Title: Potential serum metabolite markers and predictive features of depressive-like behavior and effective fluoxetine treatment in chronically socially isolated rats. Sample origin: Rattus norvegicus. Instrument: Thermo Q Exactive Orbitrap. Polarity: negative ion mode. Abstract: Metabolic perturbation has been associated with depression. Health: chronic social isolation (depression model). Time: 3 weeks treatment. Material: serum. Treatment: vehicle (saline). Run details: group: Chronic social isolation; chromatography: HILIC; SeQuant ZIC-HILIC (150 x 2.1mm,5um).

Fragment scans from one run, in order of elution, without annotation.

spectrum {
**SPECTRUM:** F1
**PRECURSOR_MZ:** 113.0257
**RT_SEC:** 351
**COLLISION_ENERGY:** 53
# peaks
68.9957 100
69.0347 28
77.1114 10
67.0189 10
}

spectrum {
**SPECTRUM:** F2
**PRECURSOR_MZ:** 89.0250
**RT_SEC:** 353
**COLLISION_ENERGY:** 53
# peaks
89.0250 100
71.0139 3
87.0094 2
}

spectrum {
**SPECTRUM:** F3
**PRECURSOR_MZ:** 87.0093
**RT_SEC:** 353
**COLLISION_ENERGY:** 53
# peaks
87.0093 100
84.2816 12
81.9055 11
78.2793 10
58.1930 10
52.6911 9
51.3750 9
59.8977 9
50.7992 9
}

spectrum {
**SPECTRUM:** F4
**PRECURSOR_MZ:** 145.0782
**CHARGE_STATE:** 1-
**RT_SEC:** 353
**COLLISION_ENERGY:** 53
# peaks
145.0783 100
91.9761 12
69.5646 5
61.6136 5
52.6028 5
56.4827 4
}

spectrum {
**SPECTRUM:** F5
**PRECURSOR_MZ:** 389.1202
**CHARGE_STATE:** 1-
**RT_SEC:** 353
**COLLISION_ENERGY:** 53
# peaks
212.9314 100
137.3028 100
178.5077 99
150.3944 98
87.7352 96
134.7952 95
94.3052 93
60.5978 87
105.5969 86
115.6698 82
79.4496 75
76.2193 73
}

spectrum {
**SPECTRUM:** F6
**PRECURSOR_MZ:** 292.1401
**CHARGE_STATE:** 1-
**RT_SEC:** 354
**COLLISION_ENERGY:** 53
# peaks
173.1029 100
88.8801 93
94.0396 86
69.9692 84
72.9341 79
53.8986 73
}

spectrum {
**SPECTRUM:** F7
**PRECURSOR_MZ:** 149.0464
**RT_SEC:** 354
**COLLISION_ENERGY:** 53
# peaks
91.9760 100
69.7014 60
61.1260 59
77.7679 55
66.7829 54
}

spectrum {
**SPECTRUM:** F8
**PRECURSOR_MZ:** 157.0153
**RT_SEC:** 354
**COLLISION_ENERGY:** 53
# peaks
115.8305 100
59.4339 92
58.9358 90
97.8208 86
54.2046 82
70.6992 78
93.7223 76
}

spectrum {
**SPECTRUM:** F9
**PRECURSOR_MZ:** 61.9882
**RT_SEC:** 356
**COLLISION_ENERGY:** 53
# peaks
61.9882 100
}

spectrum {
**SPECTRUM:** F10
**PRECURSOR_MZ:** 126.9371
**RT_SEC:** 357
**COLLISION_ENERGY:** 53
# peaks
82.9466 100
80.4549 59
79.4033 57
82.7739 56
69.9353 52
78.4667 51
}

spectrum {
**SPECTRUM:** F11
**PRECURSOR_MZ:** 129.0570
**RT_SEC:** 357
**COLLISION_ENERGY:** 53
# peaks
85.0301 100
67.9794 53
91.0715 52
56.9203 47
}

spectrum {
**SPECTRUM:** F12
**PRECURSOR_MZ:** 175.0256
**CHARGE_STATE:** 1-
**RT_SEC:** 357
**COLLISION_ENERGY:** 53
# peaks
87.0091 100
88.0132 97
86.0015 87
60.0228 81
65.9191 80
}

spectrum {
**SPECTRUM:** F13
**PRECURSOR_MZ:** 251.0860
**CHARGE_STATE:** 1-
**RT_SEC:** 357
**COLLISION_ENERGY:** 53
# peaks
145.0782 100
203.3677 79
87.6212 77
61.7265 70
151.5964 69
70.1606 67
69.7443 66
58.3277 55
60.2963 54
}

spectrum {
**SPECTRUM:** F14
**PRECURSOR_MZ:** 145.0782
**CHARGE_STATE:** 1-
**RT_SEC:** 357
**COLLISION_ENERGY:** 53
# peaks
106.8587 100
131.7824 91
77.6976 88
93.7222 79
97.8651 77
}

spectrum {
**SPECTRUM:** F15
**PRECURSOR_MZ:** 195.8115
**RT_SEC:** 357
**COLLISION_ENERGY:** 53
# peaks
160.8436 100
195.8121 61
91.9769 43
55.0738 37
}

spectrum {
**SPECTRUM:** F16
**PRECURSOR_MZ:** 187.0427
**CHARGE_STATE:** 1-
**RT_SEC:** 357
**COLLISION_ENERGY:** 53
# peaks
144.0466 100
63.6344 7
65.6661 7
58.4032 7
56.9888 7
50.0695 6
}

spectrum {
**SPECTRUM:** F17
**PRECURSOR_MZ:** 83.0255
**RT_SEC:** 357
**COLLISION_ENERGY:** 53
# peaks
83.0254 100
75.6484 56
74.8678 55
60.6698 47
}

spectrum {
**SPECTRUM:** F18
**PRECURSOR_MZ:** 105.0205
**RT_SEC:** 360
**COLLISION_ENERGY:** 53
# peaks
105.0206 100
72.9933 41
75.0090 31
59.0137 18
86.0046 2
}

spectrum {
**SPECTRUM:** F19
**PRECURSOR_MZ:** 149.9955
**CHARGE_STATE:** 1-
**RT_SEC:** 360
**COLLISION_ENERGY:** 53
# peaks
91.9728 100
149.9952 87
91.9780 79
106.0062 71
}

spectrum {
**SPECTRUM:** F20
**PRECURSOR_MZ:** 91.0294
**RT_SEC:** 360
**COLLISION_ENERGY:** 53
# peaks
91.0294 100
63.4842 25
69.9404 24
71.5177 23
63.2698 21
51.4564 19
59.9545 18
}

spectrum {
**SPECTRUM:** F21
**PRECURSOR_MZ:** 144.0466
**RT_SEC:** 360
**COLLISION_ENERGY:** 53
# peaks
144.0468 100
68.4333 8
79.5692 8
70.3170 8
71.9754 7
76.6969 7
54.0130 7
50.8845 7
80.5647 7
}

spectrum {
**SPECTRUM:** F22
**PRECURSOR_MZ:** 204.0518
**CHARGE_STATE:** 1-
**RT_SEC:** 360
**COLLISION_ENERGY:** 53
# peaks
88.0413 100
109.2072 41
56.7553 37
97.1646 36
148.3356 36
102.5734 35
82.2209 34
53.1758 32
52.4704 29
60.5520 29
}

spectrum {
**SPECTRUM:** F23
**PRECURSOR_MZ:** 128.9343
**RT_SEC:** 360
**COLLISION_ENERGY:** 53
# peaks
91.9735 100
64.9064 73
}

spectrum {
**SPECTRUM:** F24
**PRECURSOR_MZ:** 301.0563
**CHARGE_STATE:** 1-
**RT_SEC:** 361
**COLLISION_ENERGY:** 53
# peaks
92.5923 100
91.9726 95
78.3140 93
76.6661 89
68.1971 89
85.2393 86
106.1244 81
50.1980 79
}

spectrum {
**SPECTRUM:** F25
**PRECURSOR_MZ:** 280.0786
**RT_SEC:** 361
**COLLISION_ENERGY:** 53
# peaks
91.9752 100
222.2807 85
92.0497 75
79.8967 70
}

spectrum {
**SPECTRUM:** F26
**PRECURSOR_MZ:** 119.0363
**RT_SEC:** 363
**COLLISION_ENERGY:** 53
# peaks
119.0365 100
72.9931 46
75.0091 36
90.0199 9
}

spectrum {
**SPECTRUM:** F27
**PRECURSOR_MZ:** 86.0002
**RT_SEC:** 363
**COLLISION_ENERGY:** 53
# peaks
86.0003 100
64.9186 20
80.6181 18
54.8302 17
56.1719 15
}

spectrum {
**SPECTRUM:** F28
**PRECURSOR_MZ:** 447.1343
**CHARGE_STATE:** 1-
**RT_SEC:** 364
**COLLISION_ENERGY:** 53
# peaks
78.9594 100
447.1350 35
149.0018 14
91.9759 8
371.9142 5
}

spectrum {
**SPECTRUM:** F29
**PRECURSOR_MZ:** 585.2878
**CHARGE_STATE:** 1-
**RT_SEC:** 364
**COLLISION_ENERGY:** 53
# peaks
292.1420 100
110.0989 61
59.0138 53
91.9762 47
87.8658 46
260.9342 44
105.0114 44
241.8569 42
}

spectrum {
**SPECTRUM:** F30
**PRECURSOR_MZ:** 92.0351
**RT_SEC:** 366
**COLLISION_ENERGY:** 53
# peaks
92.0352 100
74.8557 21
55.8919 21
71.0737 21
}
